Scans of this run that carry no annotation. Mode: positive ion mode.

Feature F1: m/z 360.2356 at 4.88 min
peak_mz, Relative intensity
123.0799, 13
197.1772, 9
211.1956, 11
213.2644, 26
245.2268, 8
269.3314, 15
299.3680, 12
329.2794, 15
343.4118, 100
344.3334, 43

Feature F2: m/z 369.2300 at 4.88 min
peak_mz, Relative intensity
197.0863, 13
235.2467, 14
237.2846, 33
295.2366, 68
309.3539, 61
311.3449, 31
322.3983, 19
337.2703, 15
351.2589, 100
352.2529, 18

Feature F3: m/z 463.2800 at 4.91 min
peak_mz, Relative intensity
255.2769, 27
256.2290, 16
369.3488, 24
387.2326, 14
389.3407, 41
400.2683, 32
405.3893, 17
431.4353, 14
445.4744, 100
446.3958, 66

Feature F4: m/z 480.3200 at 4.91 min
peak_mz, Relative intensity
157.0568, 25
365.3452, 47
399.3992, 79
417.4026, 100
422.4638, 20
435.4699, 45
442.9936, 21
445.4214, 27
462.4472, 80
472.0692, 63

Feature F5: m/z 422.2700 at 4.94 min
peak_mz, Relative intensity
111.1093, 24
113.1127, 24
123.1466, 27
127.1230, 15
157.1353, 21
325.3597, 75
359.3050, 60
377.4041, 59
387.3698, 14
404.4425, 100

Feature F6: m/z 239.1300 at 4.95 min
peak_mz, Relative intensity
111.1428, 6
123.1116, 10
139.1539, 10
179.2078, 26
179.9701, 6
181.1724, 27
203.2596, 20
209.1596, 7
221.2534, 100
222.1228, 10

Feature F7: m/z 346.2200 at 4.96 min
peak_mz, Relative intensity
155.1504, 10
183.1805, 14
197.2480, 7
283.2064, 100
293.3650, 8
301.2354, 72
311.3249, 26
314.3086, 12
328.3243, 40
329.2519, 52

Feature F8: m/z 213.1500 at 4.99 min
peak_mz, Relative intensity
97.1230, 4
137.1604, 5
143.1099, 6
153.1045, 33
155.1782, 15
167.1499, 21
168.1516, 24
181.1198, 7
195.1791, 100
196.1198, 12

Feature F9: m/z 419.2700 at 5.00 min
peak_mz, Relative intensity
213.1967, 37
255.2611, 29
269.3333, 32
271.2519, 27
338.3928, 31
345.3483, 45
356.3133, 67
374.3518, 69
385.4633, 28
401.4053, 100

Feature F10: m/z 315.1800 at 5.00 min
peak_mz, Relative intensity
163.0725, 100
177.0880, 14
187.0749, 1
207.0984, 11
209.1141, 9
239.1248, 41
285.1669, 2

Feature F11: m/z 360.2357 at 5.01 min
peak_mz, Relative intensity
99.1081, 10
125.0793, 26
139.1511, 14
197.1545, 12
257.2733, 11
297.3307, 97
315.1420, 100
325.3905, 23
342.3843, 30
343.3718, 17

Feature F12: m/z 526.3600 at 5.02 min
peak_mz, Relative intensity
382.4684, 10
450.7574, 11
466.4625, 36
468.4870, 29
481.5269, 22
491.4149, 21
494.5515, 25
508.5253, 100
509.3092, 67
517.9170, 19

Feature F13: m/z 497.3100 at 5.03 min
peak_mz, Relative intensity
163.0724, 39
165.0880, 31
177.0875, 7
195.0984, 100
207.0987, 18
239.1246, 61
251.1248, 6
365.1937, 11
423.2332, 10
437.2532, 15

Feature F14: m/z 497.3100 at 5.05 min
peak_mz, Relative intensity
195.1606, 30
239.2733, 50
271.2033, 76
365.4065, 36
421.3434, 100
423.3616, 34
437.3584, 46
439.3889, 100
465.4876, 65
479.5584, 65

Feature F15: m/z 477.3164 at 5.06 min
peak_mz, Relative intensity
255.2356, 47
269.1691, 36
271.1978, 58
285.2303, 30
329.2399, 41
383.2614, 36
401.2372, 35
403.3423, 100
458.9460, 29
459.5469, 63

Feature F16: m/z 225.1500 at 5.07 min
peak_mz, Relative intensity
140.1797, 14
161.1926, 10
162.1962, 16
167.1860, 7
179.2322, 21
180.2288, 12
183.2272, 18
189.1540, 12
197.2352, 9
207.2509, 100

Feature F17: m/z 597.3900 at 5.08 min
peak_mz, Relative intensity
181.1500, 14
215.2329, 25
239.2141, 9
255.2535, 8
273.2187, 27
485.2578, 11
503.4222, 79
521.4312, 100
539.5190, 27
579.6271, 15

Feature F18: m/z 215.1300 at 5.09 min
peak_mz, Relative intensity
97.0857, 40
115.1156, 2
137.1559, 7
151.0350, 1
157.1764, 11
158.1268, 2
167.2147, 2
173.1561, 6
182.1515, 2
197.2444, 100

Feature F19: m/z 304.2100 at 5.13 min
peak_mz, Relative intensity
113.1419, 20
181.1979, 11
185.2108, 38
201.0812, 12
213.1950, 15
241.2967, 45
259.1766, 100
269.2592, 48
272.2663, 17
287.2730, 40

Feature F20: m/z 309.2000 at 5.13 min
peak_mz, Relative intensity
59.0349, 9
117.0917, 76
175.1712, 100
193.1351, 30
233.1896, 40
251.2167, 37
252.1241, 8
263.3019, 6
277.2826, 6
291.2754, 74

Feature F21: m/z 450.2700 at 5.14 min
peak_mz, Relative intensity
113.1368, 22
123.1233, 49
137.1284, 25
369.3491, 47
387.3545, 84
405.4254, 69
415.4108, 33
432.5141, 100
433.4361, 44
442.1374, 82

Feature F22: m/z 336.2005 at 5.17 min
peak_mz, Relative intensity
99.1010, 19
101.1264, 13
113.0977, 9
115.1542, 12
123.1627, 10
141.1667, 6
273.2798, 17
301.1201, 19
318.3474, 100
319.3091, 31

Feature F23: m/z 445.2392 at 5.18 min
peak_mz, Relative intensity
181.1416, 22
195.1276, 44
239.1660, 12
253.1895, 45
255.1505, 15
311.2562, 25
313.2445, 58
371.2936, 100
385.3163, 51
429.2301, 18

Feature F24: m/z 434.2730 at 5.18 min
peak_mz, Relative intensity
265.3170, 38
293.3309, 53
361.4014, 27
365.4079, 27
372.4279, 29
377.4239, 23
390.4397, 42
399.8558, 25
403.3861, 43
417.4878, 100

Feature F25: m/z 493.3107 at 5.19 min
peak_mz, Relative intensity
245.2454, 13
267.2641, 13
399.4553, 17
417.4659, 25
419.4420, 18
430.5270, 14
435.3685, 100
459.5129, 12
461.4511, 18
475.5157, 69

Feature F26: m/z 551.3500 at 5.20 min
peak_mz, Relative intensity
215.0921, 35
285.3079, 31
345.3495, 42
439.3220, 34
457.3216, 44
475.4290, 100
477.3736, 59
493.3578, 92
495.5132, 60
533.4673, 75

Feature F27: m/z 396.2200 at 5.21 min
peak_mz, Relative intensity
97.1211, 9
111.1446, 7
139.1856, 8
268.2587, 9
333.3507, 13
338.3819, 8
360.1885, 9
361.3507, 33
378.4521, 100
379.3658, 52

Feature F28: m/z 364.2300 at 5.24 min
peak_mz, Relative intensity
99.1065, 9
101.1277, 6
113.1427, 38
123.1208, 16
127.1301, 8
290.3332, 22
318.3271, 11
319.3660, 45
346.3190, 100
347.3687, 25

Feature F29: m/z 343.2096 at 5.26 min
peak_mz, Relative intensity
123.0751, 15
197.2483, 15
225.1732, 15
239.3028, 19
255.1959, 30
267.3299, 14
298.3269, 37
307.1852, 12
311.3440, 21
325.3364, 100

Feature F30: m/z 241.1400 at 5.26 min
peak_mz, Relative intensity
123.1667, 2
126.9920, 1
139.0796, 2
153.1770, 2
181.2242, 4
197.2229, 2
205.2256, 9
223.2408, 100
224.1894, 7

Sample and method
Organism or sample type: Homo sapiens
Mass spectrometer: LTQ Orbitrap Velos
Material: primary human airway epithelial cells
Time: 36 h
Treatment: icMERS-CoV infection
Method: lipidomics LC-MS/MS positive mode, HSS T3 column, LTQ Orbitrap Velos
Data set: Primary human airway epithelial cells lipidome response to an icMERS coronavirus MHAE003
